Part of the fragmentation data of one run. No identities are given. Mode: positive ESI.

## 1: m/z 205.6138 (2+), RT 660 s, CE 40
53.3658:755 55.8255:910 85.5343:779 91.0540:941 104.6951:868 125.2519:861 214.6407:788 263.6330:795 284.3786:999 285.5436:923

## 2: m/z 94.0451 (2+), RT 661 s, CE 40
59.5213:176 62.0240:48 68.5264:106 71.0291:999 71.5298:113 72.0279:68 80.0343:431 80.5351:55 81.0332:32 82.5369:128 100.0243:42 118.0344:46

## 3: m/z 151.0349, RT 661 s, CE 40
86.9928:67 87.0040:146 88.0042:677 91.0543:48 96.0096:48 97.0095:999 100.0243:152 105.0032:150 106.0147:67 111.0203:76 115.9642:203 116.9718:44 118.0347:132 128.0197:178 133.9745:135 146.0307:45

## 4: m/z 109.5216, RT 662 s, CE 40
72.9371:63 74.9977:73 77.9987:53 86.0063:52 87.0040:999 90.9478:40 96.0094:232

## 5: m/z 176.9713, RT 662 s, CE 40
50.7876:683 51.1659:737 53.1925:779 54.4450:647 55.9347:921 83.7567:905 94.9011:802 157.5668:795 172.5095:999

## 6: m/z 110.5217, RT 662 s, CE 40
72.9371:54 87.0041:999 88.0041:305 96.0094:207 97.0097:403 106.0149:47

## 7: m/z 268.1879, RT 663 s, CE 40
86.3980:523 94.5824:501 109.3586:573 129.0115:518 180.8371:595 268.1879:999

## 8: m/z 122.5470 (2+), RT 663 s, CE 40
56.9651:794 58.5048:96 67.5100:380 70.0126:64 76.5151:407 79.0179:797 79.5198:34 85.5204:52 88.0231:999 88.5248:46 90.5259:58 97.0285:99 99.5310:67

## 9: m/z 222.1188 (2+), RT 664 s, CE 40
56.9651:843 92.0827:999 96.9716:924 97.1378:752 105.1017:688 110.4402:753 123.7401:733 135.9552:892 138.1176:786 149.8084:700 158.9730:996 187.3636:841 261.0796:836 294.5332:894 429.5937:767

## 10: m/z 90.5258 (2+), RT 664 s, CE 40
54.9602:520 56.9652:999 66.3103:514 76.5151:530 102.4408:457 105.4793:501 156.0933:443

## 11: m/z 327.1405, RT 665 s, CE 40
91.9221:389 121.0622:999 137.0573:630 182.0542:366 189.2331:400 271.7089:464

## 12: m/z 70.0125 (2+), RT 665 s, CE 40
69.0449:999 70.0288:65 70.0402:31 70.0481:64 70.0652:125

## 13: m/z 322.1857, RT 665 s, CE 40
60.5419:980 101.7929:999 113.2244:925 178.7654:906 191.7971:999 241.3930:894

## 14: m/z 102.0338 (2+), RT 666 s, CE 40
56.9651:999 58.5049:102 59.0606:180 60.0447:996 61.0398:156 61.0479:51 67.5100:414 76.5151:518 79.0178:294 85.5203:40 88.0230:450

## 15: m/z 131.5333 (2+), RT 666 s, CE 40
56.9651:53 76.5151:98 78.9987:31 85.5206:89 87.0040:153 88.0040:608 89.0020:147 96.0095:41 97.0095:999 97.5116:51 98.0072:280 99.5120:226 100.5099:53 106.0145:147 108.5174:106 113.9636:34 115.9637:182 116.9718:86 117.9593:46 133.9743:187 135.9697:51 138.9797:33

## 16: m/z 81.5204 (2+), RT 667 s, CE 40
54.0341:999 58.9599:433 72.3718:463 89.7463:470 100.4583:469 135.4607:445 147.3009:411

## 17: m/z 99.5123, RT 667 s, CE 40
72.0445:999 78.4356:744 90.8565:819

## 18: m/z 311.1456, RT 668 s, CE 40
70.0107:796 278.8007:851 282.9139:842 311.1457:999

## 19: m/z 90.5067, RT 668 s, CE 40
52.4475:263 56.9652:999 64.4809:231 64.4964:239

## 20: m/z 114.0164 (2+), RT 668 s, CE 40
59.5213:79 62.0240:35 68.5266:61 71.0291:999 71.5298:52 74.0598:40 80.0344:529 80.5351:40 82.5371:155 91.0010:41 91.5424:34 100.0244:34 118.0348:34

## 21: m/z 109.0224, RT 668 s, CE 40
71.9404:48 72.9370:31 74.9976:110 77.9988:50 84.0028:67 86.0063:113 87.0041:999 96.0092:260

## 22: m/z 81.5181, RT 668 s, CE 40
54.0341:999 56.9649:454

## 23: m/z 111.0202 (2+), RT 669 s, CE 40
53.2328:48 56.9651:90 61.4562:45 66.6927:62 76.5153:104 82.3412:44 85.5200:79 86.0182:79 87.0040:999 87.5057:62 88.0043:558 89.0021:54 94.6399:46 96.0094:322 97.0096:844 98.0073:210 98.5114:60 106.0151:178 113.9636:510 115.9638:225 116.9718:76 125.2467:48 131.9741:227 133.9751:68 153.2689:47 161.1055:45 183.6631:58 191.4985:50

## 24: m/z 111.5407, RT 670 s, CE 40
56.9650:115 63.9277:79 80.9399:89 88.0041:370 89.0021:186 97.0096:999 98.0073:661 106.0150:158

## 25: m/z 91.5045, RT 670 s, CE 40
56.9649:999

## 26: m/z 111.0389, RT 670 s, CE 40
56.9652:87 72.9372:86 87.0039:795 88.0043:529 89.0022:57 96.0094:385 97.0095:999 98.0073:57 106.0149:101

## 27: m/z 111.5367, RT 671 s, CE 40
56.9650:91 77.0126:92 87.0039:67 88.0042:763 89.0021:145 97.0096:999 98.0072:539

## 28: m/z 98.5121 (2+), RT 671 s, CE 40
51.4350:77 52.3874:78 56.8803:89 56.9651:393 57.0451:999 57.0531:213 66.7662:84 70.0654:152 72.0445:359 81.0452:133 89.7955:90 128.3343:87 186.5355:91

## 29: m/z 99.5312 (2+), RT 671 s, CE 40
57.0700:763 58.0233:653 74.2431:621 77.0021:673 83.0857:836 88.0040:999 111.5117:706 141.2790:730 182.6343:760 198.6228:667

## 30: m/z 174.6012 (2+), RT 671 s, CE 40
57.0808:177 58.9608:283 63.4403:199 73.6131:188 74.9311:315 84.9598:999 119.1026:187 129.0350:201 135.0167:193 136.5802:419 145.5856:376 151.9401:186 202.4213:261 203.2379:197 203.3603:194 238.2672:181 272.3790:189

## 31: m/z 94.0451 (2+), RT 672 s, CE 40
50.5162:31 59.5214:166 68.5265:153 71.0291:999 71.5296:147 72.0280:55 80.0344:517 80.5352:71 81.0331:35 82.5371:131 100.0244:49 118.0347:42

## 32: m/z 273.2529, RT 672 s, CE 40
55.0546:962 70.3137:599 81.0698:999 81.5780:628 83.3786:664

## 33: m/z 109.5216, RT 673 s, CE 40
72.9371:57 74.9979:61 77.9988:45 84.0028:61 86.0066:65 87.0040:999 96.0094:237

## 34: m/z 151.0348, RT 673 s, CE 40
68.9522:36 86.9928:45 87.0040:105 88.0043:707 91.0543:59 97.0096:999 100.0240:40 105.0031:62 106.0149:65 111.0203:47 115.9641:200 116.9721:122 128.0192:131 133.9750:124

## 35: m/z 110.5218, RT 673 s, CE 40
56.9651:40 72.9372:43 77.9986:34 87.0041:999 88.0040:283 96.0094:300 97.0096:449 106.0146:38

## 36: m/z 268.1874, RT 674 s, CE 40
51.1888:73 62.2608:82 103.5752:86 146.5992:99 238.9699:84 244.6401:87 250.1778:585 268.1875:999

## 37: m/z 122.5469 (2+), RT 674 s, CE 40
56.9651:796 58.5048:79 67.5100:347 70.0125:77 76.5151:373 79.0179:754 85.5205:56 88.0231:999 88.5249:48 90.5259:58 97.0285:94 99.5309:68

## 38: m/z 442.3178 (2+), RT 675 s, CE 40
73.7973:492 79.7486:546 83.4732:487 89.0596:652 95.9850:498 97.8234:588 98.2826:559 112.0733:519 136.2748:520 256.5694:659 401.1886:493 424.3968:999 448.9302:513 720.7140:664 884.9186:645

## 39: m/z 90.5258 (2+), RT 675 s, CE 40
56.9652:999 62.4261:415 69.7246:423 77.8004:422 81.6227:497 100.5231:430

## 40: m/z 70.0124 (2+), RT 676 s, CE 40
51.6485:952 73.4292:999

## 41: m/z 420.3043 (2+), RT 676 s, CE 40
59.0494:999 89.0600:773 92.9914:643 153.5657:666 165.7882:694 173.9402:691 181.6099:752 210.2881:659 215.8860:665 266.6184:646 390.6755:714 397.8757:673 455.7554:745 534.7358:775

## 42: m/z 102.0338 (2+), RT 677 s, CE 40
56.9651:999 58.5048:114 59.0607:205 60.0447:863 61.0399:191 67.5100:360 70.0124:32 76.5151:558 79.0177:239 88.0232:417

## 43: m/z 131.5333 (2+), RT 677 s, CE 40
56.9651:38 76.5151:83 78.9988:32 85.5206:66 87.0040:140 88.0043:598 89.0020:134 97.0095:999 97.5116:38 98.0072:282 99.5121:235 100.5100:53 106.0146:143 107.0123:37 108.5175:118 109.5152:30 115.9638:196 116.9719:80 117.9594:41 133.9745:171 135.9697:42 138.9797:38

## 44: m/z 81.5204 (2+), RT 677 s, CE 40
51.1005:425 54.0341:999 56.9651:632 66.5937:366 76.5152:610 95.5397:396 110.7329:377 139.1533:501

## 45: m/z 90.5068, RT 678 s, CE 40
56.9651:999 67.5101:776 76.5153:291 82.6251:214

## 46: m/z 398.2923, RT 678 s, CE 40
56.1269:727 60.2050:773 77.8688:999 89.0603:873 106.9227:818 130.2913:873 134.5513:733 154.4016:786 228.0048:810

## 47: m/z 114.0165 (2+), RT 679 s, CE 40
59.5214:101 62.0241:33 68.5265:82 71.0291:999 71.5295:59 74.0600:42 80.0344:535 80.5350:47 82.5371:187 90.0005:31 91.0007:55 91.5422:50 100.0058:34

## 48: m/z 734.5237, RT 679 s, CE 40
59.0496:999 65.9155:466 79.0880:365 89.0596:657 310.8959:489 321.1170:490 558.3165:523

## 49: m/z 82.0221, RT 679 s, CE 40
54.0341:534 56.0498:999 56.9652:255 74.0964:291

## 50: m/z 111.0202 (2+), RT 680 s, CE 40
54.7917:45 56.9652:99 72.9370:60 76.5151:80 78.9990:49 85.5207:82 87.0040:923 87.5050:62 88.0040:582 88.5030:68 89.0021:201 96.0095:310 96.5107:43 97.0096:999 98.0073:103 99.5122:64 106.0150:110 113.9633:344 115.9638:301 116.9713:74 131.9741:184 133.9744:80 147.4265:45

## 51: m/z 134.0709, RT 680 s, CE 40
71.0290:45 74.0239:45 89.0021:132 90.0007:646 91.0003:130 98.0070:219 99.0059:999 100.0060:340 107.0128:33 108.0114:41 109.0110:35 117.9595:41 118.9676:33 119.9572:209 120.9650:82 134.0711:344

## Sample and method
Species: Canis lupus familiaris
Mass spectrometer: Thermo Q Exactive Orbitrap
Run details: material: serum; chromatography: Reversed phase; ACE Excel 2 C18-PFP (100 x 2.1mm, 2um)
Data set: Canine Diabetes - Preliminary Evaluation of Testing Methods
